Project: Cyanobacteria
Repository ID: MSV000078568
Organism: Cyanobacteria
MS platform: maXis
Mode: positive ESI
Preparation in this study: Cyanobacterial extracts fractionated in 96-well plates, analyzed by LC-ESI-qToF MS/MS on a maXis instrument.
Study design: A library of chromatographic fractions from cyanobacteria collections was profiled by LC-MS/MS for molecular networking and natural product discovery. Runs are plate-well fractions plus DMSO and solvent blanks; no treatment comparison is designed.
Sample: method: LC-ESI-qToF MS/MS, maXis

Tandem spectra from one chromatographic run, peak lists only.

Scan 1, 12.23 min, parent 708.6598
ions = {705.532: 38, 705.464: 39, 705.419: 59, 687.469: 44, 667.605: 31, 665.453: 130, 664.456: 296, 663.453: 698, 629.183: 34, 609.393: 69, 608.394: 86, 607.390: 156, 573.865: 35, 573.283: 31, 553.338: 49, 552.329: 198, 551.329: 556, 497.274: 64, 496.270: 316, 496.093: 35, 495.382: 31, 495.263: 999, 494.880: 39, 483.919: 32, 442.220: 35, 440.207: 81, 439.202: 271, 430.914: 35, 383.141: 84, 372.183: 34, 369.175: 31, 327.086: 35, 236.151: 47, 226.953: 40, 158.970: 33, 144.107: 39}

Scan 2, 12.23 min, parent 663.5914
ions = {661.469: 218, 660.635: 157, 656.236: 164, 608.393: 276, 607.390: 627, 600.526: 136, 553.322: 191, 552.334: 194, 551.329: 256, 539.596: 153, 530.452: 174, 528.886: 153, 526.838: 171, 497.262: 177, 496.272: 855, 495.264: 879, 456.856: 160, 441.208: 177, 440.198: 597, 439.207: 999, 430.915: 314, 410.473: 136, 383.133: 188, 363.937: 167, 362.924: 430, 336.153: 147, 311.300: 147, 299.328: 136, 282.310: 181, 251.040: 143, 248.882: 140, 226.951: 389, 200.977: 208, 188.023: 174, 164.111: 133, 158.963: 273}

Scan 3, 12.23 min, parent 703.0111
ions = {701.407: 712, 685.445: 122, 684.288: 87, 663.450: 174, 656.837: 82, 650.199: 84, 637.873: 82, 635.388: 76, 634.876: 91, 632.968: 82, 566.890: 318, 551.321: 338, 499.901: 89, 498.902: 420, 495.265: 416, 466.538: 93, 461.388: 76, 458.248: 74, 439.203: 104, 432.931: 87, 431.913: 169, 430.914: 977, 372.161: 74, 363.167: 93, 362.925: 476, 354.884: 84, 345.153: 105, 335.212: 82, 294.939: 82, 227.949: 84, 226.951: 999, 195.061: 104, 189.165: 91, 161.972: 98, 158.964: 358, 136.112: 93}

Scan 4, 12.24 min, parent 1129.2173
ions = {1126.829: 43, 1126.776: 33, 1099.287: 34, 1062.265: 41, 1041.826: 35, 1018.828: 35, 992.773: 44, 923.828: 36, 879.647: 33, 856.765: 34, 823.678: 46, 722.646: 33, 718.837: 54, 702.869: 51, 692.851: 35, 615.075: 40, 573.164: 44, 530.869: 40, 470.942: 40, 469.928: 53, 469.288: 38, 468.542: 103, 467.537: 535, 467.266: 35, 466.534: 999, 447.918: 45, 432.849: 32, 430.912: 85, 401.944: 35, 397.314: 34, 351.870: 45, 290.109: 33, 243.940: 37, 226.950: 100, 158.967: 79, 142.939: 39}

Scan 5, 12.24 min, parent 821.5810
ions = {821.584: 144, 819.701: 67, 818.739: 80, 817.460: 88, 786.587: 70, 714.964: 57, 704.444: 57, 703.450: 61, 694.947: 55, 687.441: 103, 686.438: 799, 685.432: 999, 682.821: 60, 578.770: 66, 536.375: 61, 517.893: 73, 472.900: 70, 447.901: 67, 433.764: 63, 371.185: 55, 313.271: 59, 310.270: 63, 298.922: 67, 294.942: 55, 252.881: 70, 229.092: 69, 226.953: 190, 173.080: 67, 164.125: 59, 163.121: 103, 162.126: 70, 161.105: 123, 160.137: 82, 158.961: 120, 158.153: 60, 158.098: 61}

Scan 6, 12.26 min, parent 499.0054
ions = {497.218: 71, 496.829: 59, 496.571: 96, 496.492: 52, 496.337: 76, 496.294: 74, 495.854: 79, 495.570: 129, 495.491: 59, 479.165: 64, 478.703: 69, 433.027: 65, 432.092: 59, 430.917: 74, 429.259: 60, 429.202: 59, 389.857: 69, 362.924: 300, 338.126: 65, 331.344: 65, 294.938: 233, 257.062: 86, 241.275: 74, 229.113: 62, 228.956: 60, 227.956: 111, 226.952: 999, 158.963: 249, 90.977: 86}

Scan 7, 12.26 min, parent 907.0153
ions = {904.570: 94, 903.552: 119, 902.699: 71, 839.878: 63, 838.833: 71, 770.847: 309, 734.795: 68, 705.351: 65, 702.861: 270, 685.496: 68, 685.427: 148, 669.467: 63, 634.883: 188, 607.430: 68, 567.765: 81, 566.885: 171, 555.229: 68, 542.878: 89, 519.256: 70, 515.401: 75, 498.901: 151, 430.976: 71, 430.915: 93, 388.852: 78, 362.923: 304, 340.035: 63, 294.942: 120, 251.134: 63, 245.097: 265, 244.087: 63, 241.178: 136, 239.129: 70, 227.952: 99, 226.951: 999, 158.962: 227, 67.979: 68}

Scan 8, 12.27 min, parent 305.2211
ions = {303.146: 999, 295.971: 486, 254.916: 364, 171.915: 429}

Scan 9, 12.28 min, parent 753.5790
ions = {751.733: 23, 751.405: 21, 750.407: 22, 749.503: 31, 714.378: 38, 713.381: 80, 712.383: 184, 711.380: 655, 710.384: 427, 709.467: 20, 709.380: 765, 695.349: 32, 694.352: 26, 693.340: 23, 688.443: 27, 687.442: 140, 686.438: 435, 685.434: 999, 665.450: 24, 663.445: 21, 362.925: 33, 226.956: 50, 158.961: 35, 94.065: 44}

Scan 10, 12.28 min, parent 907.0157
ions = {904.889: 73, 903.561: 211, 771.860: 77, 770.859: 102, 702.862: 215, 699.413: 63, 686.452: 92, 685.436: 92, 636.890: 84, 635.930: 66, 634.874: 452, 566.883: 125, 498.902: 103, 430.911: 114, 429.251: 60, 362.978: 76, 362.927: 124, 328.229: 53, 302.193: 56, 294.938: 97, 285.973: 60, 284.115: 61, 283.267: 57, 263.133: 71, 249.143: 139, 247.186: 53, 245.097: 133, 244.171: 55, 243.122: 79, 242.181: 71, 241.116: 56, 241.071: 53, 240.929: 55, 226.952: 999, 166.953: 53, 158.964: 156}

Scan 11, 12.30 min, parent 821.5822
ions = {819.132: 122, 785.538: 70, 755.417: 93, 688.614: 77, 687.439: 127, 686.442: 500, 686.287: 81, 685.436: 999, 685.115: 100, 670.229: 90, 635.894: 70, 634.908: 81, 571.469: 79, 554.999: 79, 533.158: 75, 530.547: 74, 493.769: 70, 490.886: 95, 488.834: 126, 488.332: 68, 430.913: 126, 362.930: 163, 267.258: 99, 243.155: 74, 237.231: 74, 226.953: 563, 215.024: 84, 163.121: 181, 162.111: 108, 161.107: 147, 160.111: 79, 159.090: 102, 158.148: 75, 157.131: 106, 157.080: 70, 146.980: 72}

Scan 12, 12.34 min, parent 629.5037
ions = {627.582: 289, 626.624: 248, 625.627: 306, 592.361: 338, 578.807: 322, 560.364: 388, 531.547: 297, 530.523: 363, 522.602: 338, 516.932: 372, 498.901: 289, 490.916: 437, 451.867: 338, 422.958: 347, 378.848: 446, 362.928: 504, 357.148: 297, 340.365: 281, 279.262: 413, 260.249: 388, 254.287: 413, 240.080: 355, 226.948: 999, 222.974: 289, 217.112: 363, 215.150: 372, 189.055: 454, 122.095: 801, 62.944: 314}

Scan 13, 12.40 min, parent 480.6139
ions = {478.573: 217, 478.532: 999, 477.486: 375, 446.261: 248, 442.344: 196, 442.302: 233, 441.294: 222, 438.402: 217, 437.815: 217, 411.002: 264, 399.403: 248, 373.282: 264, 347.914: 217, 343.132: 254, 341.358: 211, 330.266: 196, 330.111: 259, 323.170: 196, 305.179: 201, 284.296: 349, 265.126: 307, 258.273: 196, 257.267: 365, 256.264: 872, 242.923: 206, 242.280: 270, 238.250: 206, 230.234: 201, 228.233: 412, 216.923: 243, 183.217: 211, 155.135: 270, 116.107: 211, 102.092: 227}

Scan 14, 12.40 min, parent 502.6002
ions = {500.522: 999, 500.472: 278, 499.424: 244, 499.295: 221, 485.353: 199, 476.543: 216, 464.180: 210, 459.242: 278, 437.152: 391, 430.940: 250, 421.128: 289, 405.170: 227, 388.866: 244, 386.843: 250, 373.240: 284, 371.159: 244, 364.937: 216, 362.927: 182, 320.862: 148, 296.948: 136, 263.163: 216, 227.952: 244, 226.952: 778, 184.886: 250, 182.902: 267, 158.962: 391}

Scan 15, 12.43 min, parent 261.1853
ions = {259.286: 786, 259.120: 589, 217.941: 573, 210.209: 622, 188.985: 606, 178.986: 737, 171.055: 999, 133.960: 786}

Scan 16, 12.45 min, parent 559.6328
ions = {558.099: 163, 557.444: 158, 556.859: 282, 556.334: 180, 522.555: 198, 508.469: 172, 480.510: 185, 425.119: 180, 376.858: 185, 353.062: 180, 352.903: 132, 333.842: 154, 310.917: 211, 305.262: 211, 294.935: 251, 268.947: 172, 252.866: 185, 226.952: 999, 216.915: 150, 158.968: 180, 154.984: 194, 146.116: 167, 135.058: 185}

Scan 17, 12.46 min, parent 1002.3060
ions = {1000.719: 96, 1000.693: 127, 999.707: 154, 998.629: 104, 948.775: 89, 881.776: 89, 804.029: 85, 770.843: 83, 748.899: 110, 731.529: 106, 702.859: 148, 666.934: 81, 634.899: 123, 625.887: 85, 566.882: 142, 524.599: 200, 523.598: 674, 522.597: 999, 522.437: 89, 494.566: 169, 493.532: 90, 488.849: 81, 467.539: 114, 466.533: 499, 430.917: 223, 415.971: 81, 408.228: 102, 362.927: 146, 334.926: 98, 332.233: 85, 294.941: 119, 243.929: 90, 227.950: 83, 226.952: 431, 175.150: 94, 158.968: 85}

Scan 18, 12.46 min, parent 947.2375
ions = {944.912: 72, 880.677: 60, 876.236: 60, 864.052: 74, 852.823: 66, 787.608: 63, 763.893: 60, 741.853: 59, 644.541: 72, 623.316: 59, 604.450: 60, 579.572: 59, 575.121: 58, 566.895: 128, 499.789: 58, 493.263: 59, 481.530: 58, 468.541: 108, 467.539: 454, 466.535: 999, 451.261: 59, 430.909: 93, 362.924: 56, 355.216: 63, 353.306: 56, 331.229: 59, 301.208: 63, 272.000: 77, 265.959: 58, 261.314: 62, 243.941: 60, 238.991: 74, 226.953: 150, 220.874: 66, 200.955: 65, 158.958: 59}

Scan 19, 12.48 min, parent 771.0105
ions = {767.501: 90, 702.862: 147, 702.222: 82, 634.868: 380, 631.844: 90, 631.089: 94, 578.829: 94, 567.892: 94, 566.891: 507, 563.824: 90, 533.326: 102, 499.914: 129, 498.903: 802, 490.235: 121, 473.083: 84, 467.031: 84, 461.334: 105, 430.913: 796, 401.231: 78, 363.927: 131, 362.925: 611, 311.264: 72, 298.920: 86, 294.934: 74, 268.963: 78, 263.126: 119, 228.956: 86, 227.957: 151, 226.951: 999, 225.938: 131, 206.070: 82, 160.963: 92, 159.968: 94, 158.965: 438, 133.060: 90, 78.939: 78}

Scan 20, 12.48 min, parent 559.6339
ions = {557.563: 558, 557.440: 294, 557.341: 402, 524.863: 421, 519.462: 362, 500.910: 362, 434.898: 441, 430.911: 353, 420.998: 402, 385.842: 411, 377.140: 353, 363.923: 402, 357.151: 470, 354.905: 382, 352.901: 999, 333.289: 362, 329.880: 382, 294.932: 480, 291.185: 353, 273.169: 441, 270.312: 392, 242.820: 402, 226.955: 960, 218.920: 441, 216.924: 411, 158.965: 372, 124.946: 402, 90.975: 372}

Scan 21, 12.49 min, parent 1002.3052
ions = {998.687: 60, 885.797: 85, 838.843: 76, 815.977: 66, 739.502: 59, 726.884: 59, 702.857: 79, 692.842: 59, 578.288: 60, 523.600: 343, 522.597: 999, 519.820: 65, 509.591: 60, 496.558: 67, 495.566: 106, 494.564: 148, 494.529: 84, 483.330: 78, 480.520: 66, 470.550: 76, 467.533: 192, 466.530: 364, 430.918: 81, 401.889: 91, 379.916: 65, 362.928: 116, 339.181: 76, 320.871: 63, 310.906: 57, 294.934: 57, 242.930: 62, 237.219: 70, 227.953: 94, 226.951: 514, 145.102: 79, 90.975: 72}

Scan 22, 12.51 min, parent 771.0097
ions = {769.505: 59, 768.627: 87, 760.035: 55, 733.340: 52, 722.764: 49, 704.590: 50, 702.875: 88, 701.395: 81, 672.715: 53, 670.472: 53, 635.881: 62, 634.873: 205, 632.533: 53, 573.174: 51, 568.885: 87, 566.889: 240, 559.838: 64, 556.857: 53, 502.929: 107, 498.901: 493, 475.314: 51, 462.873: 92, 437.194: 55, 430.916: 466, 425.886: 52, 362.925: 141, 358.149: 61, 328.237: 61, 263.125: 50, 235.131: 46, 227.958: 46, 226.994: 63, 226.951: 999, 162.938: 51, 158.962: 335, 108.080: 49}

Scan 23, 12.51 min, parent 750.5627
ions = {748.856: 100, 748.606: 113, 747.850: 155, 746.844: 188, 745.541: 58, 713.390: 122, 712.382: 195, 711.382: 405, 710.382: 467, 709.377: 999, 708.001: 57, 703.524: 59, 694.341: 64, 686.492: 55, 686.422: 54, 685.432: 116, 655.309: 75, 645.530: 54, 632.543: 53, 566.892: 68, 521.217: 55, 518.396: 75, 474.382: 84, 460.807: 55, 446.889: 53, 435.266: 53, 397.219: 58, 301.221: 66, 294.939: 57, 282.314: 55, 271.153: 71, 243.950: 57, 240.908: 53, 226.949: 298, 190.053: 53, 158.964: 100}
